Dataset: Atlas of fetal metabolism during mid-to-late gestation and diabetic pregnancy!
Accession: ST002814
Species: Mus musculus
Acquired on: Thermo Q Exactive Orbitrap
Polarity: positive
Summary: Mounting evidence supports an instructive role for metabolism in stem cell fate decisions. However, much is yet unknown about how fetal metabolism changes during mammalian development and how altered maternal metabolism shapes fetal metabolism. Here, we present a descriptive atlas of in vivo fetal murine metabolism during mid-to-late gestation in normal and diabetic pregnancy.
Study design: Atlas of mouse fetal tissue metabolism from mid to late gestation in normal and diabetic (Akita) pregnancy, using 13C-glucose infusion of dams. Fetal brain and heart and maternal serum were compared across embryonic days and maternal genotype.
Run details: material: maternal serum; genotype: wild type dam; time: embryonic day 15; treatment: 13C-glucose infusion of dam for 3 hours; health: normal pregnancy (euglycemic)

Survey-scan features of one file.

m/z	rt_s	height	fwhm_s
249.1071	334	1.1e5	18
339.1746	334	1.1e5	21
171.0893	334	1.0e5	34
282.1533	334	7.1e4	18
653.0891	334	6.9e4	31
215.0935	334	6.6e4	40
527.0509	334	5.5e4	37
661.0769	334	4.6e4	25
421.1066	334	4.6e4	15
186.0755	334	3.9e4	34
639.0932	334	3.7e4	28
104.0594	334	3.3e4	31
408.1064	334	2.9e4	12
104.0987	334	2.8e4	18
178.0810	334	2.5e4	12
166.1432	334	2.4e4	40
118.1198	337	3.9e5	15
124.0866	337	3.0e5	34
292.1489	337	2.8e5	21
356.2162	337	1.9e5	21
445.0590	337	1.5e5	40
127.0499	337	1.2e5	25
118.0681	337	1.2e5	15
118.0917	337	1.1e5	21
212.1251	337	8.6e4	31
304.1488	337	7.8e4	15
130.1019	337	6.9e4	18
130.1587	337	6.9e4	28
170.0997	337	6.3e4	18
170.1138	337	5.7e4	15
552.1555	337	5.6e4	15
500.0796	337	5.5e4	15
538.1595	337	5.2e4	15
923.5741	337	5.2e4	34
656.1456	337	5.0e4	37
923.4614	337	4.6e4	31
461.0327	337	4.1e4	34
212.1351	337	4.1e4	31
241.0421	337	3.9e4	21
176.1275	337	3.8e4	56
188.1023	337	3.2e4	21
180.0317	337	3.0e4	66
188.0910	337	2.9e4	25
923.9069	337	2.9e4	25
212.0777	337	2.9e4	34
168.0651	337	2.8e4	56
373.1353	337	2.5e4	12
605.0275	337	2.3e4	34
118.0514	340	4.1e5	15
118.0817	340	3.2e5	15
118.0707	340	3.0e5	18
616.1740	340	2.4e5	91
341.1724	340	2.3e5	22
118.1032	340	1.4e5	28
164.0733	340	1.4e5	21
733.2522	340	1.3e5	22
118.0804	340	1.0e5	21
84.0811	340	7.9e4	25
327.0065	340	7.8e4	59
245.0757	340	7.4e4	25
170.0321	340	7.0e4	40
147.0469	340	6.1e4	18
272.0881	340	5.5e4	12
923.6842	340	5.4e4	28
170.0655	340	4.7e4	28
352.1693	340	4.7e4	15
500.2945	340	3.4e4	18
116.1433	340	3.3e4	22
667.0844	340	3.2e4	34
172.0362	340	2.8e4	19
235.0916	340	2.6e4	15
177.0863	340	2.5e4	12
278.1335	340	2.4e4	18
100.0394	340	2.2e4	19
196.0630	340	2.2e4	15
118.1203	343	3.7e5	9
118.1012	343	2.4e5	28
118.0530	343	2.1e5	28
240.1079	343	1.5e5	25
194.1016	343	1.3e5	25
212.1754	343	1.1e5	34
482.1528	343	9.5e4	28
170.1502	343	7.0e4	28
162.0215	343	6.4e4	81
130.1250	343	6.2e4	18
187.1071	343	5.7e4	22
155.0098	343	5.5e4	22
197.0527	343	3.9e4	22
130.1030	343	3.9e4	15
404.9835	343	3.9e4	25
160.1075	343	3.4e4	15
538.0927	343	2.8e4	22
116.0825	346	1.5e5	13
267.0575	346	1.3e5	22
173.0914	346	1.0e5	47
166.0718	346	8.2e4	25
245.0150	346	6.8e4	31
831.2158	346	5.9e4	16
130.0809	346	3.1e4	18
116.0658	349	4.1e5	16
